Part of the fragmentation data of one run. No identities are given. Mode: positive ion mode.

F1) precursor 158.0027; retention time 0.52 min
strong (>30%): 125.0028 106.9924 97.0081
medium (5-30%): 78.9977
weak (<5%): 158.0028 130.0172 111.9688 102.0223 98.0970

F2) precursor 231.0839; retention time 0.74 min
strong (>30%): 231.0842
weak (<5%): 213.1248 199.1078 195.0766 171.0780 171.0644 158.0266 146.0811 141.0008 139.0391 126.0552 111.0452 97.0766 97.0651 97.0112 93.0706 86.0971 83.0499

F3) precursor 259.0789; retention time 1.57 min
strong (>30%): 259.0795
weak (<5%): 241.0285 199.1096 185.0992 170.0814 152.0706 149.0603 138.0556 130.0863 129.0739 128.0709 127.0505 112.0759 111.0449 110.0606 102.0553 99.0268 83.0499

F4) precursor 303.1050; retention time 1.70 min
strong (>30%): 303.1049
weak (<5%): 271.0788 217.0706 209.0923 185.0052 173.1118 172.1084 167.0820 157.1003 135.0803 119.0857 107.0862 95.0498 87.1001 86.0969 83.0497 81.0707

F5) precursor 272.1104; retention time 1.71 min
strong (>30%): 272.1101
medium (5-30%): 156.1024 135.0446
weak (<5%): 254.1773 244.1370 237.1124 229.0961 227.1399 212.0909 195.0651 194.0809 152.0706 142.0870 130.0869 122.0599 108.0815 93.0702 84.0805

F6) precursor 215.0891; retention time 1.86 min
strong (>30%): 215.0890
medium (5-30%): 197.1305 183.0320 155.0825 104.0713 95.0861 95.0497 84.0451
weak (<5%): 176.9388 170.1176 151.0756 142.0040 137.0962 123.0808 109.0651 107.0860 93.0704 84.9604

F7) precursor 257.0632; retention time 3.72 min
strong (>30%): 257.0634 239.1254 221.1161 179.1068 139.0756 137.0960 137.0602 133.1017 123.0807 111.0810 109.0655 107.0498 100.1126 97.0656 95.0862 95.0497 83.0498
medium (5-30%): 107.0861

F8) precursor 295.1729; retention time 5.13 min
strong (>30%): 295.1737
medium (5-30%): 278.1388 277.1475 263.1406 250.1434 245.1161 217.1217 203.1063 199.1119 189.1276 175.1118 173.0963 161.0962 149.0961 143.0854 133.1013 119.0858 105.0703

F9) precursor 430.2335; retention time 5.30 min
strong (>30%): 430.2294
medium (5-30%): 413.1832 395.1751 377.1581 359.1468 335.1490 317.1386 183.1023 165.0914 135.0807 125.0602 109.0652 103.0396 95.0860 95.0497 93.0704 89.0603 83.0499

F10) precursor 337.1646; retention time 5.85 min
strong (>30%): 320.1530 319.1552 305.1485 301.1436 291.1599 277.1530 273.1493 259.1335 241.1226 231.1371 213.1275 199.1118 171.1167 157.1013 145.1012 119.0858 109.0651 107.0859

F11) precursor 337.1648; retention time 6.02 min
strong (>30%): 337.1683 320.1537 319.1555 305.1473 301.1437 291.1595 273.1495 259.1333 231.1376 213.1276 185.1326 171.1169 157.1011 119.0857 107.0861
medium (5-30%): 241.1224 175.1116 161.0961

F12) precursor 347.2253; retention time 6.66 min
strong (>30%): 347.2268
medium (5-30%): 329.1761 315.1311 311.1640 269.1531 189.1641 145.1034 135.0808 133.1012 119.0858 109.1016 107.0861 105.0704 97.1017 95.0862 93.0705 83.0862 81.0706

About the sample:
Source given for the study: environmental samples
Mass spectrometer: Q Exactive
Study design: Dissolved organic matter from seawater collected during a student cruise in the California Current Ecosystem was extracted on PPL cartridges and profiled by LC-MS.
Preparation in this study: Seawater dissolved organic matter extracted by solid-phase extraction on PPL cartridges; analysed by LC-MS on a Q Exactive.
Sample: extract: solid-phase extraction, PPL cartridge; setting: California Current Ecosystem, open ocean; material: seawater dissolved organic matter
Project: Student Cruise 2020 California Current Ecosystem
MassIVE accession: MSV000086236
